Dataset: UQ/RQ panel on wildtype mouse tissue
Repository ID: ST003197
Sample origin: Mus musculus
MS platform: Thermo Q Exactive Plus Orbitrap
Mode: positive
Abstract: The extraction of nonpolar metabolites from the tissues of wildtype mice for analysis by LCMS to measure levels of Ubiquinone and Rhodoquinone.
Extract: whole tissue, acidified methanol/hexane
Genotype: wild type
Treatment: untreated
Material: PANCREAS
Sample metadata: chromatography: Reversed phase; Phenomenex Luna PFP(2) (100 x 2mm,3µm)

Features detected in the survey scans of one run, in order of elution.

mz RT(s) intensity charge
882.480 37 2.2e4 -
908.526 37 1.6e4 -
927.512 37 1.9e4 -
874.524 37 2.9e4 -
878.551 37 1.6e4 -
907.584 37 2.1e4 -
867.510 37 1.5e4 -
772.548 37 3.9e4 -
875.516 37 2.2e4 -
854.564 37 2.0e4 -
850.449 37 1.9e4 -
826.554 37 1.7e4 -
916.527 37 1.6e4 -
864.559 37 2.4e4 -
848.475 37 2.3e4 -
707.539 37 1.6e4 -
722.506 38 3.8e4 1
775.540 38 3.1e4 -
820.560 38 3.1e4 -
890.596 38 2.5e4 -
779.566 38 2.1e4 -
798.537 38 2.1e4 -
768.846 38 1.6e4 -
861.529 38 2.6e4 -
828.526 38 1.8e4 1
865.549 38 1.6e4 -
864.560 38 2.9e4 -
828.540 38 2.2e4 1
765.515 38 3.9e4 -
932.527 38 1.6e4 -
819.585 38 4.5e4 -
765.521 38 3.8e4 -
903.592 38 2.5e4 -
861.531 38 2.3e4 -
773.536 38 1.7e4 -
884.520 39 3.2e4 -
820.575 39 3.1e4 -
609.526 39 1.8e4 -
912.561 39 1.9e4 -
758.799 39 4.2e4 -
852.509 39 2.5e4 -
831.557 39 2.1e4 -
621.303 40 1.7e4 -
843.522 40 2.9e4 -
616.460 40 2.1e4 -
828.528 40 2.0e4 -
875.506 40 2.0e4 -
704.580 40 3.3e4 -
729.556 40 2.5e4 -
799.548 40 1.7e4 -
964.474 40 1.5e4 -
772.577 40 4.4e4 -
779.565 40 2.0e4 -
944.482 40 1.6e4 -
606.551 40 4.3e4 -
835.600 40 2.9e4 -
812.662 40 2.8e4 -
903.569 40 1.8e4 -
736.573 40 2.0e4 -
856.512 40 1.7e4 -
882.496 41 2.1e4 -
931.527 41 1.9e4 -
602.522 41 2.3e4 -
878.563 41 2.2e4 -
675.508 41 1.6e4 -
820.574 41 3.1e4 -
815.682 41 2.4e4 -
731.597 41 4.2e4 -
674.513 41 2.8e4 -
842.663 41 2.8e4 1
890.596 41 2.3e4 -
928.777 41 1.8e4 -
693.526 42 2.6e4 -
943.490 42 1.8e4 -
758.938 42 2.1e4 -
624.198 42 1.7e4 -
633.361 42 1.6e4 -
878.569 42 1.9e4 -
764.616 42 3.0e4 -
826.556 42 1.8e4 -
768.846 42 1.8e4 -
842.690 42 2.7e4 -
979.572 42 1.9e4 -
602.213 42 1.7e4 -
705.582 42 1.6e4 -
832.590 42 3.2e4 -
813.681 43 3.6e4 -
884.521 43 2.8e4 -
815.690 43 2.4e4 -
774.547 43 4.0e4 -
601.337 43 2.8e4 -
854.587 43 2.8e4 -
857.526 43 1.8e4 -
931.516 43 2.5e4 -
900.551 43 1.6e4 -
917.523 43 2.1e4 -
930.600 43 1.7e4 -
864.559 44 2.9e4 -
759.281 44 2.4e4 -
903.585 44 3.7e4 -
